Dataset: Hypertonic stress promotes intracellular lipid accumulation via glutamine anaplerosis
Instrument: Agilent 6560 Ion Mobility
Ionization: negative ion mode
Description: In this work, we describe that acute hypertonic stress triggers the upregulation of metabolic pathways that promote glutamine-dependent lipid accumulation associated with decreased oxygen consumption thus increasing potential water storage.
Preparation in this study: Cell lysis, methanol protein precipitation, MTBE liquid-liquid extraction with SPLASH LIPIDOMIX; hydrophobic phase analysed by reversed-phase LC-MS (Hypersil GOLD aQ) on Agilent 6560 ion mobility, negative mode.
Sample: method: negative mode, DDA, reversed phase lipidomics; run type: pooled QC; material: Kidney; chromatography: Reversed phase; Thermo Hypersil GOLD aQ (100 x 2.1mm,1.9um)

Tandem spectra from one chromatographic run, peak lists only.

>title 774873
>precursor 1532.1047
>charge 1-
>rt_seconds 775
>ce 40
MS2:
* 303.234; 180
* 361.393; 52
* 722.512; 453
* 723.509; 63
* 730.549; 60
* 748.527; 999
* 749.526; 205
* 750.548; 46
* 756.564; 71
* 774.537; 94
* 777.541; 49
* 779.549; 152
* 786.524; 129
* 1075.742; 81
$$$$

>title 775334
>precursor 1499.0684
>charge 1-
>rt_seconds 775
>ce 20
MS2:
* 329.245; 153
* 687.541; 93
* 722.516; 221
* 723.514; 121
* 746.507; 108
* 748.526; 999
* 749.528; 767
* 750.532; 146
* 762.508; 54
* 774.538; 145
* 775.545; 303
* 788.525; 51
* 1499.082; 164
$$$$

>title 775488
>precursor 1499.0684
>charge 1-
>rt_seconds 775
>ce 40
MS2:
* 303.232; 439
* 309.280; 196
* 329.249; 170
* 436.283; 147
* 674.459; 125
* 722.513; 181
* 723.521; 171
* 746.513; 261
* 748.524; 877
* 748.883; 162
* 749.532; 999
* 774.549; 194
* 775.549; 456
* 798.598; 100
$$$$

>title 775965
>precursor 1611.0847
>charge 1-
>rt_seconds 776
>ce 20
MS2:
* 777.536; 57
* 838.590; 52
* 861.547; 813
* 862.550; 104
* 887.565; 999
* 888.568; 98
$$$$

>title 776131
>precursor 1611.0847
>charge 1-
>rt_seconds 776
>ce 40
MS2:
* 241.008; 56
* 253.221; 56
* 742.517; 54
* 743.536; 48
* 778.581; 44
* 790.559; 58
* 816.558; 68
* 816.586; 43
* 859.551; 40
* 861.549; 999
* 862.560; 128
* 887.569; 805
$$$$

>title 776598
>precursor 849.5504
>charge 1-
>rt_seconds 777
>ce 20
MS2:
* 255.229; 36
* 269.246; 83
* 281.243; 84
* 409.364; 49
* 418.988; 63
* 419.257; 113
* 540.974; 40
* 553.270; 46
* 748.505; 44
* 789.567; 64
* 790.571; 98
* 790.607; 130
* 805.762; 35
* 849.553; 999
$$$$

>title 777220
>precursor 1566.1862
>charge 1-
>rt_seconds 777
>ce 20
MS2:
* 562.452; 120
* 737.575; 341
* 738.582; 130
* 752.551; 243
* 753.560; 250
* 797.600; 802
* 798.609; 509
* 812.578; 567
* 813.580; 795
* 861.549; 207
* 862.545; 234
* 1506.166; 273
* 1509.082; 119
* 1566.183; 999
$$$$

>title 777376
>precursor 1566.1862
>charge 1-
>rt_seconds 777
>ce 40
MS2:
* 737.586; 481
* 738.586; 605
* 752.558; 999
* 753.563; 719
* 754.566; 188
* 761.515; 111
* 776.553; 114
* 786.525; 137
* 797.613; 152
* 798.603; 234
* 812.579; 334
* 813.577; 156
* 851.575; 121
* 861.552; 140
$$$$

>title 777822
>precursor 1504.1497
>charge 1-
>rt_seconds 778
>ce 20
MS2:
* 303.224; 128
* 519.044; 52
* 748.527; 72
* 749.535; 159
* 750.541; 619
* 751.547; 366
* 752.550; 132
* 754.562; 64
* 774.537; 63
* 786.527; 115
* 787.560; 48
* 812.574; 54
* 813.581; 74
* 1504.147; 999
$$$$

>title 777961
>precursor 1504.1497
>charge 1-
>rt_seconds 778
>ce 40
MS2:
* 288.289; 95
* 305.241; 153
* 329.250; 128
* 330.248; 66
* 683.200; 95
* 687.536; 75
* 709.555; 85
* 748.533; 77
* 749.533; 229
* 750.543; 786
* 751.548; 999
* 752.555; 250
* 753.541; 66
* 1201.418; 94
$$$$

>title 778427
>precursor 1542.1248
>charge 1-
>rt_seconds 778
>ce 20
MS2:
* 722.506; 192
* 748.529; 783
* 749.524; 81
* 750.546; 190
* 774.547; 80
* 776.557; 150
* 788.532; 106
* 790.542; 247
* 792.551; 153
* 797.601; 103
* 824.544; 90
* 839.586; 97
* 1478.125; 79
* 1542.127; 999
$$$$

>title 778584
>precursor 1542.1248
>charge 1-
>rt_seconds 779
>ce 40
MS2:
* 162.979; 65
* 303.234; 299
* 304.232; 96
* 444.285; 75
* 722.511; 202
* 730.540; 95
* 748.530; 999
* 749.532; 170
* 750.541; 93
* 774.537; 234
* 775.538; 86
* 790.537; 300
* 797.598; 60
* 1179.392; 60
$$$$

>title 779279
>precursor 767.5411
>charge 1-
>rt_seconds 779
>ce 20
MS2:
* 140.015; 133
* 253.216; 128
* 281.248; 110
* 282.249; 139
* 305.249; 504
* 306.246; 410
* 332.264; 232
* 521.494; 76
* 607.952; 72
* 681.478; 67
* 699.535; 55
* 705.523; 63
* 750.025; 69
* 767.536; 999
$$$$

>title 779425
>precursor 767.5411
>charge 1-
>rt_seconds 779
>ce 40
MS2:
* 253.215; 184
* 255.233; 209
* 262.263; 236
* 268.980; 381
* 281.248; 523
* 282.251; 669
* 305.249; 999
* 305.374; 187
* 306.250; 870
* 332.264; 233
* 333.271; 223
* 363.001; 226
* 426.977; 270
* 436.285; 172
$$$$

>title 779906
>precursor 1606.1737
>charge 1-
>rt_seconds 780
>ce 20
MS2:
* 752.557; 135
* 778.576; 174
* 797.601; 103
* 812.579; 999
* 820.517; 76
* 838.594; 912
* 839.603; 159
* 852.583; 99
* 864.613; 97
* 885.574; 88
* 887.561; 81
* 888.554; 77
* 1546.153; 154
* 1606.179; 615
$$$$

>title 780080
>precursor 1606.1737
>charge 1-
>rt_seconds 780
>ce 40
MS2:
* 287.284; 87
* 303.231; 76
* 726.628; 67
* 737.578; 63
* 752.559; 951
* 753.558; 127
* 778.574; 999
* 779.576; 149
* 812.578; 331
* 838.547; 83
* 838.600; 228
* 839.598; 73
* 847.568; 70
* 887.559; 102
$$$$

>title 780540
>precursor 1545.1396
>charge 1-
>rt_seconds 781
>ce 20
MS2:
* 725.525; 149
* 750.540; 131
* 751.549; 320
* 760.508; 176
* 760.556; 143
* 777.565; 234
* 792.535; 135
* 794.554; 107
* 795.534; 134
* 795.669; 92
* 798.603; 109
* 821.549; 135
* 835.521; 109
* 1545.138; 999
$$$$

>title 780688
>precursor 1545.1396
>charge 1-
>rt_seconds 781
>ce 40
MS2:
* 303.233; 131
* 304.233; 131
* 329.247; 226
* 724.530; 139
* 725.523; 134
* 731.545; 154
* 732.544; 150
* 739.598; 139
* 749.529; 266
* 750.542; 999
* 751.549; 639
* 776.561; 182
* 777.555; 259
* 791.519; 136
$$$$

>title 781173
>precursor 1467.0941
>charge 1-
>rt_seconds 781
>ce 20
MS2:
* 303.235; 70
* 438.304; 71
* 672.502; 256
* 673.499; 98
* 674.515; 75
* 698.517; 263
* 741.527; 96
* 748.522; 92
* 749.538; 117
* 750.538; 346
* 751.542; 131
* 775.557; 239
* 1036.229; 124
* 1467.095; 999
$$$$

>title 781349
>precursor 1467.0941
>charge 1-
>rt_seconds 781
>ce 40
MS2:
* 253.215; 494
* 303.235; 695
* 304.236; 261
* 672.497; 875
* 673.500; 548
* 698.508; 357
* 699.516; 731
* 714.511; 388
* 740.523; 256
* 741.526; 280
* 748.530; 515
* 749.529; 610
* 750.541; 999
* 751.542; 456
$$$$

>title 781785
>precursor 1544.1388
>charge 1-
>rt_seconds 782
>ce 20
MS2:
* 283.243; 87
* 285.622; 124
* 329.246; 48
* 724.526; 239
* 750.539; 402
* 776.538; 88
* 790.551; 85
* 791.532; 81
* 791.573; 74
* 792.552; 59
* 801.564; 60
* 812.578; 118
* 1138.087; 66
* 1544.137; 999
$$$$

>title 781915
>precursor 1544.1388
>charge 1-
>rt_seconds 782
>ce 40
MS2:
* 255.230; 87
* 303.232; 292
* 329.246; 134
* 387.677; 57
* 724.531; 268
* 748.525; 93
* 749.535; 125
* 750.542; 999
* 751.546; 167
* 760.512; 85
* 776.553; 220
* 790.521; 75
* 790.561; 73
* 801.555; 83
$$$$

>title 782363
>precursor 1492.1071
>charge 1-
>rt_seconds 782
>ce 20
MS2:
* 698.515; 98
* 709.546; 92
* 723.515; 240
* 724.528; 683
* 725.527; 93
* 726.530; 66
* 740.516; 131
* 750.541; 193
* 760.540; 141
* 765.528; 56
* 774.533; 59
* 776.553; 173
* 799.599; 72
* 1492.104; 999
$$$$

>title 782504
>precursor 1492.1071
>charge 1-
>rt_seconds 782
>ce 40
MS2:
* 253.227; 127
* 281.249; 106
* 303.234; 205
* 698.513; 312
* 723.519; 74
* 724.529; 999
* 725.538; 94
* 742.541; 67
* 750.544; 172
* 760.510; 67
* 774.540; 107
* 776.535; 112
* 776.564; 88
* 800.542; 72
$$$$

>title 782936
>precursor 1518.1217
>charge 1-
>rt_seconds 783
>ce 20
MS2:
* 303.235; 112
* 655.249; 91
* 723.521; 115
* 724.532; 289
* 742.539; 58
* 748.529; 91
* 750.545; 403
* 750.644; 62
* 751.542; 74
* 752.533; 102
* 761.516; 133
* 762.550; 118
* 802.560; 105
* 1518.122; 999
$$$$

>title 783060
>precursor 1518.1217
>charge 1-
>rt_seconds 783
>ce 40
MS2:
* 252.985; 82
* 303.230; 258
* 480.304; 72
* 679.470; 104
* 700.528; 83
* 703.551; 92
* 724.524; 999
* 725.528; 94
* 749.520; 88
* 750.543; 668
* 751.545; 230
* 766.540; 221
* 801.564; 98
* 812.576; 68
$$$$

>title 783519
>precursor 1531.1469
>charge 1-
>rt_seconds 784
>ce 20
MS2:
* 127.744; 301
* 492.211; 282
* 676.521; 321
* 736.550; 389
* 737.550; 432
* 754.564; 272
* 760.515; 196
* 762.560; 571
* 763.563; 478
* 812.582; 243
* 813.582; 599
* 838.600; 553
* 839.597; 224
* 1531.147; 999
$$$$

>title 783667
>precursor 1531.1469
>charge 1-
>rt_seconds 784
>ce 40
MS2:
* 254.222; 241
* 303.233; 245
* 331.262; 202
* 676.519; 199
* 677.522; 257
* 702.544; 347
* 703.546; 994
* 752.558; 999
* 753.560; 693
* 778.569; 784
* 779.579; 726
* 812.586; 348
* 813.578; 263
* 839.597; 295
$$$$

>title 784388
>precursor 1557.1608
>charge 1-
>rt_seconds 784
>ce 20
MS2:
* 761.503; 135
* 762.562; 758
* 763.567; 415
* 764.565; 206
* 778.568; 154
* 779.582; 240
* 788.567; 137
* 789.591; 118
* 838.598; 256
* 839.597; 428
* 840.596; 181
* 865.618; 138
* 1497.137; 129
* 1557.164; 999
$$$$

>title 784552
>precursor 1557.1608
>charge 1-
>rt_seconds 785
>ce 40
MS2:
* 485.437; 185
* 702.542; 495
* 703.545; 999
* 743.538; 298
* 748.526; 285
* 749.528; 220
* 762.560; 205
* 763.568; 475
* 768.544; 188
* 778.577; 446
* 779.574; 557
* 805.594; 289
* 838.594; 301
* 839.606; 606
$$$$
